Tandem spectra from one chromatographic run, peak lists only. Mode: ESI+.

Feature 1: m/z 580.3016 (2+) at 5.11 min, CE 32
84.0447 → 60
84.0808 → 50
101.0709 → 32
102.0552 → 40
110.0714 → 59
129.1027 → 100
130.0500 → 33
140.0702 → 31
147.0769 → 44
226.1196 → 46
460.2523 → 49
471.1810 → 32
571.2990 → 88
571.8013 → 48

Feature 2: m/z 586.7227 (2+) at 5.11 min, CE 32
84.0445 → 35
84.0806 → 31
86.0965 → 30
100.3329 → 16
110.0715 → 100
129.1030 → 34
201.1232 → 31
215.6224 → 19
226.2766 → 16
431.4839 → 14
495.6877 → 18
534.7012 → 17
556.7344 → 18
578.2088 → 18

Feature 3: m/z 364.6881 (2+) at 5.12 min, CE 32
55.9856 → 17
70.0653 → 100
84.0810 → 27
88.0396 → 22
229.1548 → 23
500.2191 → 26
529.9687 → 25
622.2874 → 20

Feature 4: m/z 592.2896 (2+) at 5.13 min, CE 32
84.0444 → 50
84.0807 → 45
86.0964 → 31
101.0711 → 17
102.0554 → 14
110.0715 → 100
129.1023 → 45
186.1235 → 20
195.0811 → 12
524.7435 → 17
589.7113 → 13
592.2961 → 53
610.3151 → 11
702.3074 → 12

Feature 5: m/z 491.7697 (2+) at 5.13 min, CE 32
70.0652 → 19
84.0809 → 21
86.0964 → 14
116.0707 → 100
129.1023 → 43
229.1553 → 6
240.1341 → 11
420.2404 → 14
425.7231 → 6
434.2379 → 13
491.7689 → 43
754.3892 → 6
867.4693 → 17
868.4660 → 6

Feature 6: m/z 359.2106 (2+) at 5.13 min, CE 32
72.0810 → 74
74.0602 → 78
76.0394 → 28
84.0444 → 48
84.0809 → 55
86.0962 → 39
129.1024 → 100
147.0763 → 90
203.1031 → 63
231.0984 → 25
272.1770 → 35
307.6954 → 42
359.2082 → 27
487.3225 → 27

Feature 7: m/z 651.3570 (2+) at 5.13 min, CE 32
101.0710 → 27
102.0551 → 19
110.0718 → 45
129.1026 → 54
130.0490 → 17
136.0757 → 20
147.0760 → 25
185.1649 → 65
213.1589 → 25
651.3483 → 100
727.8356 → 21
755.3843 → 29
755.5998 → 40
755.8564 → 15

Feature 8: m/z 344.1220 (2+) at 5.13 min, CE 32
88.0395 → 92
110.0716 → 100
130.0656 → 94
159.0921 → 61
170.0605 → 18
185.0574 → 16
188.0708 → 63
253.0936 → 55
282.5944 → 25
303.6025 → 17
305.5982 → 29
312.1151 → 18
321.1179 → 50
368.1163 → 22

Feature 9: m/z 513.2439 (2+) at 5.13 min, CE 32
84.0440 → 27
84.0805 → 21
110.0716 → 54
130.0497 → 30
147.0766 → 27
170.0445 → 20
187.0706 → 16
204.0978 → 36
207.1238 → 14
235.1191 → 18
465.2245 → 17
504.2349 → 15
513.2430 → 100
678.2810 → 17

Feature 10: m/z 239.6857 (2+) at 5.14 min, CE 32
81.0698 → 13
89.0594 → 31
131.1185 → 23
133.0862 → 20
181.9173 → 16
211.0280 → 13
213.1629 → 34
222.1681 → 67
222.6706 → 15
224.9672 → 15
225.0427 → 100
226.0478 → 19
227.0228 → 30
230.6813 → 16

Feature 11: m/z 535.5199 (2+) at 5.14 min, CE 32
84.0445 → 58
84.0809 → 27
86.0965 → 100
101.0710 → 25
102.0550 → 34
110.0716 → 55
129.1023 → 30
130.0499 → 28
136.0759 → 27
140.0706 → 18
147.0763 → 28
185.1648 → 53
596.6924 → 19
600.0472 → 18

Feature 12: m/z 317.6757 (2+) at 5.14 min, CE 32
84.0445 → 15
110.0715 → 25
130.0501 → 41
153.0401 → 10
156.0772 → 19
203.6285 → 23
226.6313 → 9
245.1460 → 8
285.6656 → 6
294.6732 → 39
295.1741 → 13
308.6694 → 12
317.6758 → 100
350.2321 → 11

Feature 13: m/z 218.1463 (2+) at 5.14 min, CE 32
72.9365 → 22
84.0810 → 27
85.0287 → 48
96.9973 → 18
173.0491 → 23
183.9132 → 63
186.0060 → 32
187.0013 → 25
188.9690 → 22
190.9950 → 23
199.9414 → 24
205.0123 → 100
206.9792 → 39
264.6008 → 18

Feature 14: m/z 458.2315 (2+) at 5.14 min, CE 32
70.0652 → 58
72.0802 → 40
84.0442 → 100
84.0807 → 81
86.0962 → 84
110.0714 → 98
129.1020 → 91
136.0747 → 38
148.0952 → 25
173.1284 → 33
195.0856 → 28
214.2040 → 26
458.2281 → 58
538.8111 → 27

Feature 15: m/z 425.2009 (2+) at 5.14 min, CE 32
60.0447 → 18
70.0657 → 12
74.0602 → 12
84.0444 → 25
84.0806 → 29
86.0963 → 15
110.0714 → 100
129.1026 → 26
201.1243 → 10
399.2076 → 8
401.5500 → 8
418.8954 → 12
419.2269 → 38
419.5587 → 23

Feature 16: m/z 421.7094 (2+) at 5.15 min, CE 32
70.0654 → 100
84.0449 → 37
84.0815 → 23
86.0966 → 24
87.0557 → 28
110.0717 → 45
116.0707 → 18
129.1027 → 35
213.1242 → 33
229.1568 → 31
302.7693 → 12
360.1909 → 11
399.2374 → 56
399.7361 → 12

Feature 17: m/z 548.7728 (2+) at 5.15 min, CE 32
84.0445 → 20
84.0809 → 15
86.0965 → 28
110.0715 → 100
129.1022 → 17
136.0757 → 22
156.0776 → 8
186.1236 → 10
201.1236 → 36
237.1250 → 14
253.0929 → 7
548.7716 → 8
707.8349 → 12
708.3329 → 8

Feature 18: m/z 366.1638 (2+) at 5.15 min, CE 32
70.0652 → 33
72.0809 → 93
84.0445 → 95
102.0551 → 54
110.0735 → 22
112.0870 → 28
130.0499 → 29
148.0600 → 21
154.0499 → 96
207.1142 → 27
235.1083 → 40
415.1935 → 23
433.2051 → 100
542.2558 → 32

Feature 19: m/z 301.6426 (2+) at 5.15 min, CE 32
70.0649 → 26
72.0810 → 39
84.0445 → 81
85.0282 → 51
102.0554 → 39
154.0497 → 62
207.1129 → 32
235.1074 → 42
260.6289 → 24
274.6245 → 25
283.0495 → 21
286.1523 → 26
304.1605 → 100
413.2148 → 52

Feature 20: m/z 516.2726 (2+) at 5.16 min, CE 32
84.0444 → 33
84.0809 → 26
86.0964 → 19
102.0551 → 34
129.1024 → 58
140.0706 → 30
147.1128 → 21
226.1194 → 21
261.1558 → 25
332.1930 → 45
431.2623 → 26
471.1750 → 20
507.2672 → 100
507.7671 → 45

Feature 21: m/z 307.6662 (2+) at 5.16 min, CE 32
70.0652 → 100
86.0965 → 6
88.0393 → 10
219.6083 → 8
229.1556 → 13
243.1584 → 3
255.1081 → 20
272.1356 → 20
299.1492 → 3
341.1576 → 5
358.1818 → 11
386.1778 → 68
387.1784 → 10
510.2614 → 3

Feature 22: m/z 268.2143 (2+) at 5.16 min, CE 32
58.0654 → 7
81.0700 → 12
84.0807 → 10
99.0803 → 6
107.0108 → 5
112.1122 → 21
129.1396 → 5
209.0787 → 100
250.6957 → 9
253.8796 → 5
259.2122 → 4
259.7014 → 16
260.2021 → 7
268.2135 → 29

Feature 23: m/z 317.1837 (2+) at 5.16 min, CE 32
84.0449 → 23
110.0717 → 36
130.0502 → 60
153.0410 → 100
156.0771 → 38
191.1493 → 14
200.1529 → 20
203.6285 → 30
226.6302 → 14
268.1507 → 17
294.6720 → 67
308.6695 → 21
350.2329 → 20
481.3236 → 18

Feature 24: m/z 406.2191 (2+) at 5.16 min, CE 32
86.0965 → 38
88.0394 → 6
110.0714 → 47
141.1023 → 8
156.0766 → 8
156.1026 → 7
183.1130 → 8
201.1235 → 100
202.1266 → 7
229.1183 → 11
266.1610 → 8
284.1716 → 11
406.2185 → 13
583.3203 → 24

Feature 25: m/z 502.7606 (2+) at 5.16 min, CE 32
70.0652 → 16
72.0811 → 11
84.0442 → 9
84.0810 → 17
86.0964 → 27
110.0714 → 24
116.0707 → 38
129.1024 → 24
147.0763 → 9
185.1647 → 10
431.2348 → 13
445.2301 → 14
502.7607 → 100
575.0304 → 10

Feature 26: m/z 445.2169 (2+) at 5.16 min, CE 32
70.0281 → 22
72.0805 → 89
84.0447 → 72
84.0808 → 100
86.0965 → 29
87.0559 → 24
88.0396 → 54
101.0718 → 25
110.0716 → 82
129.1010 → 91
130.0498 → 36
145.0631 → 22
148.0598 → 23
818.1907 → 21

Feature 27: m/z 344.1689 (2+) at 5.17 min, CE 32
72.0812 → 32
86.0959 → 26
88.0400 → 51
110.0715 → 58
118.0869 → 34
130.0663 → 53
159.0910 → 29
188.0712 → 29
201.1233 → 100
229.1186 → 41
253.0950 → 26
305.6001 → 18
321.1183 → 31
433.2062 → 18

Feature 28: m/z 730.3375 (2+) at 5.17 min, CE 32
101.0702 → 21
110.0713 → 100
129.1019 → 61
130.0493 → 29
147.0764 → 35
156.0770 → 23
185.1642 → 34
231.0973 → 19
657.3022 → 19
677.3295 → 21
687.3342 → 33
860.0772 → 27
860.4275 → 31
897.0983 → 28

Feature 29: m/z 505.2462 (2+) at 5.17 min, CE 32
70.0654 → 42
84.0446 → 17
84.0810 → 21
86.0966 → 22
88.0399 → 12
110.0716 → 53
129.1023 → 26
130.0491 → 15
147.0771 → 14
201.1237 → 59
490.2236 → 21
505.2490 → 100
643.7994 → 30
644.3036 → 13

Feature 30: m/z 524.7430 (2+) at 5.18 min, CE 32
84.0445 → 33
84.0810 → 64
86.0966 → 20
88.0392 → 27
110.0716 → 73
129.1023 → 53
133.0606 → 20
136.0764 → 19
502.2643 → 19
512.9188 → 16
518.5948 → 37
518.9264 → 33
519.2634 → 22
524.7429 → 100

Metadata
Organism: Homo sapiens
Instrument: Thermo Q Exactive HF-X Orbitrap
Clinical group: normal semen quality
Material: seminal plasma
Birth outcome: Not-live birth
Sample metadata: chromatography: Reversed phase; Acquity UPLC HSS T3 C18 (100 x 2.1mm, 1.8um); seminal quality: NSQ
Project: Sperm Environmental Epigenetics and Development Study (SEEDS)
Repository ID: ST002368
